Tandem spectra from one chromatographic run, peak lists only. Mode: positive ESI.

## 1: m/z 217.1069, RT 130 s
55.0549[87]
83.0496[175]
101.0600[145]
111.0443[652]
127.0755[76]
129.0547[134]
155.0701[999]
157.0109[201]
173.0807[400]
217.1064[248]

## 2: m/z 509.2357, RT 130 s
114.0912[27]
228.1591[6]
409.1815[45]
433.1826[7]
451.1935[132]
452.1971[28]
509.2356[999]

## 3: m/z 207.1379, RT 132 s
107.0858[522]
109.0649[543]
119.0856[523]
123.0804[781]
147.1168[608]
149.0960[895]
151.0752[678]
184.9692[604]
189.1273[654]
207.1376[999]

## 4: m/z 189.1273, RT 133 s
119.0854[237]
131.0854[427]
145.1010[133]
147.0802[195]
147.1166[371]
156.0932[270]
161.1326[130]
171.1166[574]
174.1035[125]
189.1271[999]

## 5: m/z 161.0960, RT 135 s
63.9977[40]
91.0546[106]
105.0701[412]
119.0857[133]
131.0855[48]
133.1012[999]
134.1044[94]
161.0960[435]

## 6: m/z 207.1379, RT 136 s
85.0288[999]
95.0859[247]
107.0858[635]
121.1012[183]
123.0805[195]
123.1169[168]
147.1166[213]
149.0960[520]
189.1272[214]
207.1377[240]

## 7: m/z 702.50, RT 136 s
701.4934[999]
702.4963[916]

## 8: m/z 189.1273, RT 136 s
119.0857[66]
131.0856[999]
132.0889[83]
145.1012[50]
147.0804[115]
147.1168[357]
171.1166[40]
189.1273[272]

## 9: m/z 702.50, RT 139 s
701.4932[999]
702.4963[964]

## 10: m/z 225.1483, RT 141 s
71.0498[216]
99.0443[999]
105.0700[211]
107.0858[572]
119.0856[479]
121.1012[430]
123.1170[195]
149.0958[524]
161.1324[469]
189.1272[253]

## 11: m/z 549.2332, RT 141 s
114.0917[173]
147.0439[113]
163.0387[999]
164.0425[48]
209.1653[85]
549.2405[165]

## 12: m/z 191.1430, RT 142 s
69.0340[267]
81.0703[149]
107.0857[349]
121.1012[232]
131.0855[133]
133.1011[999]
137.0959[179]
149.1323[215]
173.1323[421]
191.1428[492]

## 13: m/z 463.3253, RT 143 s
114.0915[48]
209.1648[9]
228.1594[7]
286.0467[8]
301.0703[177]
302.0736[27]
463.3250[999]

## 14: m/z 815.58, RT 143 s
814.5768[999]
815.5802[941]

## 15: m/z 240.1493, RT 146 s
84.9601[80]
94.0655[41]
119.0604[152]
147.0915[880]
148.0952[70]
180.9841[40]
195.0915[494]
196.0941[69]
240.1492[999]

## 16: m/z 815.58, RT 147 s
258.1948[6]
277.0831[6]
624.9958[6]
653.3953[6]
815.5800[999]

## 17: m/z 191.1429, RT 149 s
107.0858[283]
109.1014[156]
121.1012[243]
131.0857[174]
133.1011[348]
135.0804[232]
147.1168[298]
149.1326[175]
173.1323[346]
191.1429[999]

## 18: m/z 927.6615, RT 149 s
927.6612[999]

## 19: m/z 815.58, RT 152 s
236.9605[6]
354.8096[5]
462.4743[6]
815.5805[999]

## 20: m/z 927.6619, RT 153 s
927.6611[999]

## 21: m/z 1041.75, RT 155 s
1040.7455[801]
1041.7479[999]

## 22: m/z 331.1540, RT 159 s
119.0492[202]
137.0595[828]
151.0752[999]
163.0753[290]
189.0909[308]
195.0802[203]
227.1064[630]
253.0858[220]
253.1219[284]
255.1014[308]

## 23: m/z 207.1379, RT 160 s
105.0701[558]
107.0857[900]
109.1013[447]
119.0491[503]
119.0856[905]
147.0440[420]
147.1166[580]
161.1322[999]
189.1272[438]
207.1377[806]

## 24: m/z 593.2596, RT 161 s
119.0493[54]
147.0439[107]
175.0388[608]
176.0427[43]
207.0650[999]
208.0683[79]

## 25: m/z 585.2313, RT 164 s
69.0708[8]
114.0915[129]
177.0544[8]
227.1749[9]
228.1604[10]
245.1872[8]
391.1750[10]
409.1819[27]
570.2054[8]
585.2310[999]

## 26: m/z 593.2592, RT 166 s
71.0496[45]
114.0915[62]
119.0490[54]
147.0435[106]
175.0385[564]
176.0422[53]
207.0648[962]
208.0683[61]
285.0751[999]
286.0787[103]

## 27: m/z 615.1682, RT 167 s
114.0919[94]
307.0576[999]
308.0606[103]
331.0996[723]
469.1084[86]
615.1652[777]

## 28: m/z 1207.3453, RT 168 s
307.0574[219]
331.0997[246]
469.1075[40]
591.1132[43]
615.1682[999]
616.1713[171]

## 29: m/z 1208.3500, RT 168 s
307.0585[265]
308.0620[57]
331.1008[304]
332.1045[49]
469.1099[42]
593.1041[345]
615.1702[999]
616.1735[463]
617.1768[69]

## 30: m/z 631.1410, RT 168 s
114.0917[383]
209.1655[43]
228.1600[129]
323.0234[77]
341.0338[294]
359.0450[999]
360.0485[120]
377.0558[129]

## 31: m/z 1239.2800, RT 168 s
357.0064[199]
374.0094[64]
375.0161[52]
398.0092[101]
399.0160[83]
411.0168[108]
425.0327[65]
622.0576[999]
623.0611[601]
624.0638[94]

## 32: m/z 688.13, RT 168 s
357.0063[999]
358.0102[141]
370.0153[109]
374.0097[295]
375.0156[295]
398.0096[349]
399.0156[256]
411.0172[392]
412.0226[110]
425.0321[150]

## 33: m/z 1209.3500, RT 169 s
307.0578[144]
308.0612[72]
331.1002[177]
332.1035[68]
593.1032[999]
594.1065[202]
615.1693[408]
616.1724[473]
617.1752[178]

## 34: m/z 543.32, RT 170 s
114.0915[38]
203.0526[77]
358.0081[37]
359.0065[51]
363.2506[421]
364.2537[72]
377.0174[59]
381.2605[69]
513.3042[60]
543.3147[999]

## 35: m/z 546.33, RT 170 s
114.0914[18]
177.0547[70]
365.2659[53]
366.2693[17]
379.0115[42]
383.2759[105]
384.2798[15]
515.3172[109]
516.3259[45]
546.3333[999]

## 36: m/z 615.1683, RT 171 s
114.0915[175]
307.0575[999]
308.0605[60]
331.1000[613]
469.1095[61]
615.1635[684]

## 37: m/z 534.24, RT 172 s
114.0913[237]
145.0282[77]
147.0438[999]
148.0473[205]
177.0546[243]
262.2531[43]

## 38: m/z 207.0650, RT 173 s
91.0545[349]
119.0492[999]
147.0438[835]
149.0959[122]
157.0394[100]
175.0387[794]
179.0700[91]
184.9688[141]
192.0414[107]
207.0649[229]

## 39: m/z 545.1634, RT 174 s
107.0492[46]
177.0541[83]
185.0418[43]
251.0670[101]
317.0838[999]
318.0875[77]
545.1630[564]

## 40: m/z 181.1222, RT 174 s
55.0549[226]
95.0857[280]
107.0857[363]
111.0442[999]
125.0596[587]
135.0802[250]
135.1166[294]
145.1011[271]
163.1114[281]
181.1219[876]

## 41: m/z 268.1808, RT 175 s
74.0969[999]
175.1227[125]
195.0914[460]
196.0953[45]
268.1805[149]

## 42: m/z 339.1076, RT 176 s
69.0340[55]
81.0339[122]
85.0288[54]
109.0286[53]
145.0282[402]
177.0544[999]
178.0578[71]

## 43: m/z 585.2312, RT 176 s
114.0915[45]
216.0390[43]
361.0875[12]
377.0852[39]
379.0995[269]
380.1037[34]
585.2297[999]

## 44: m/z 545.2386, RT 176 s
145.0282[272]
147.1165[56]
174.1037[42]
177.0544[999]
178.0576[58]
189.1276[116]
317.0835[49]

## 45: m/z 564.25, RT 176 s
145.0283[170]
177.0544[999]
178.0577[157]

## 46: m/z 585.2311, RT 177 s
177.0547[24]
216.0394[43]
337.3855[27]
377.0835[40]
379.1000[326]
380.1028[118]
585.2300[999]

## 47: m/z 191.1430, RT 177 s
71.0496[332]
107.0857[690]
109.1013[752]
121.1012[605]
131.0854[412]
133.1011[397]
135.0803[375]
147.1166[298]
173.1323[615]
191.1428[999]

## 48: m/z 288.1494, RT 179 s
94.0654[86]
195.0914[999]
196.0948[94]
288.1490[648]

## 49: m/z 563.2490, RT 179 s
75.8821[47]
94.0471[46]
114.0914[205]
131.0842[41]
145.0282[219]
177.0546[999]
178.0582[58]
250.0248[49]
333.0325[48]

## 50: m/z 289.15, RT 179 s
94.0654[113]
195.0914[999]
196.0949[249]
289.1524[227]

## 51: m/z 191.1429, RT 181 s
69.0340[203]
107.0857[533]
109.1012[550]
121.1011[387]
131.0853[329]
133.1010[651]
135.0802[375]
149.1322[245]
173.1322[583]
191.1427[999]

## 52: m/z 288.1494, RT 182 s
94.0655[95]
195.0914[999]
196.0944[93]
288.1489[662]

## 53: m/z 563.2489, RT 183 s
114.0914[65]
145.0284[140]
177.0543[999]
178.0574[43]

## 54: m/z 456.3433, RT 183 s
114.0913[999]
115.0946[51]
227.1745[89]
228.1587[290]
245.1850[129]
340.2583[48]
341.2420[99]

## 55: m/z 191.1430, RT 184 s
107.0857[325]
109.1013[176]
121.1012[210]
131.0852[167]
133.1009[307]
135.0806[174]
147.1164[184]
149.1321[239]
173.1323[421]
191.1427[999]

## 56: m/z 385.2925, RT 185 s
59.0496[21]
114.0913[21]
214.0082[13]
269.7638[13]
385.2915[999]

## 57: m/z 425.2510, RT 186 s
65.0306[39]
114.0913[233]
135.9045[43]
245.1859[57]
414.4987[46]
425.2499[999]

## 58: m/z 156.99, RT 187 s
64.0525[47]
74.9379[160]
78.9974[106]
92.9483[49]
97.0077[280]
106.9920[606]
115.9640[557]
125.0024[999]
126.9552[67]
133.9744[111]

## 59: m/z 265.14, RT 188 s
163.0754[120]
187.1112[121]
191.0700[999]
192.0730[116]
229.1220[155]
247.1327[119]

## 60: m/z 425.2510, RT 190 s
123.0442[96]
273.0388[999]
274.0413[104]
425.2506[650]

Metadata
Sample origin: Euphorbiaceae
Instrument: Q-Exactive Plus
Preparation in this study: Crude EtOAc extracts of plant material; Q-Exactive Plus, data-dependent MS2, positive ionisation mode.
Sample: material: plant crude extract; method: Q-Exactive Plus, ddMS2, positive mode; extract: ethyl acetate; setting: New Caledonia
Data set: New Caledonian Euphorbiaceae part1
